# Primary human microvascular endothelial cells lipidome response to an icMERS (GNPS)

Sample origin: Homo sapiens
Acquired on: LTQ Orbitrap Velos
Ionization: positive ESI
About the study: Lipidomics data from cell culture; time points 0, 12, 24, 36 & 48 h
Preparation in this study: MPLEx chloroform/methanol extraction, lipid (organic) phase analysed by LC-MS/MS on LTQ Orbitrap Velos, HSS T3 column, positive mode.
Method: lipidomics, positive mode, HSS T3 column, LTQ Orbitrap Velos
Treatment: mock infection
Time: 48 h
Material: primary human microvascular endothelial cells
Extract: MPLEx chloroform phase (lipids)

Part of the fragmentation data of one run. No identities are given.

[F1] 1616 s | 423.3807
405.3884 100
387.4371 14
423.3857 13
377.4078 11
367.3328 5
151.1936 5

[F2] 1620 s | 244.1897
163.1477 100
181.1582 99
227.1637 38
97.1007 26
121.1008 16
198.1847 14
107.0851 10
244.1906 10
95.0850 9
111.0801 7
111.1164 6
125.0958 6
97.0643 5
209.1529 4
93.0692 4

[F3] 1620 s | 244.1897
227.2029 100
198.2079 12
181.1321 10
216.2182 8

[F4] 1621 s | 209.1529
191.1175 100
173.1733 63
149.0657 30
163.1609 15
167.0901 11
192.1366 9
81.0915 6
147.1353 5
181.1845 5
111.1044 5
153.0249 5
166.1897 4
125.1034 4
133.1257 4

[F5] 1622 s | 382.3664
354.4066 100
364.4144 29
340.4191 17
326.3450 9
365.3239 9
336.4180 7
355.3390 4

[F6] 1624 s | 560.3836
542.5045 100
515.2906 59
543.5152 54
419.3620 25
473.4620 17
525.5244 15
541.5337 15
502.4690 13
524.7081 12
497.3752 11
500.5652 10
448.3835 9
475.2783 8
453.0522 8
227.2389 6
463.4656 5
504.4613 5
528.3770 5

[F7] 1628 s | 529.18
473.2803 100
155.1425 92
340.0056 57
511.3309 53
123.1177 36
202.8122 35
95.0855 33
235.9578 31
257.8917 31
430.8098 30
149.1313 29
165.9212 28
168.9402 27
383.0796 26

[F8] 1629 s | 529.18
512.1677 100
511.4070 88
473.3372 38
510.5869 26
471.3965 18
487.3537 11
484.4757 11
339.8414 11
520.6431 11
483.5393 9
469.4439 9
455.3424 8
470.4210 6
427.3655 6
191.2053 6
355.2951 6
497.3545 5
466.4543 5

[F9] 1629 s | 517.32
461.2790 100
109.1011 60
123.1160 59
149.0597 51
460.2653 45
418.1768 32
123.0402 29
514.4811 29
278.8447 27
163.1086 27
136.1053 25

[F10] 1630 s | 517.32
499.4006 100
461.2796 34
500.2766 14
459.4579 12
471.2505 11
481.4286 9
443.3693 9
460.4566 8
457.2949 6
405.2560 6
249.2066 6
445.4817 6
373.2168 6
305.2388 6
377.2543 5
489.3708 5
404.1199 4
416.2712 4

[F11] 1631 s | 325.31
109.1007 100
123.1165 82
95.0850 68
97.1006 48
111.1164 41
149.1320 41
137.1321 40
121.1008 33
135.1165 30
151.1476 28
163.1478 27
111.0800 23
129.0908 21
125.0957 21
293.2942 20
139.1115 20
99.0799 20
107.0853 19

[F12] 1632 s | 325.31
307.2618 100
325.3066 38
289.2757 27
123.1025 15
137.0887 15
283.1705 10
111.1111 8
181.2055 8
191.1484 7
249.2688 7
165.1845 7
109.0829 7
125.0809 6
269.1607 6
149.1403 6
163.1678 5
95.0423 5
279.2532 5
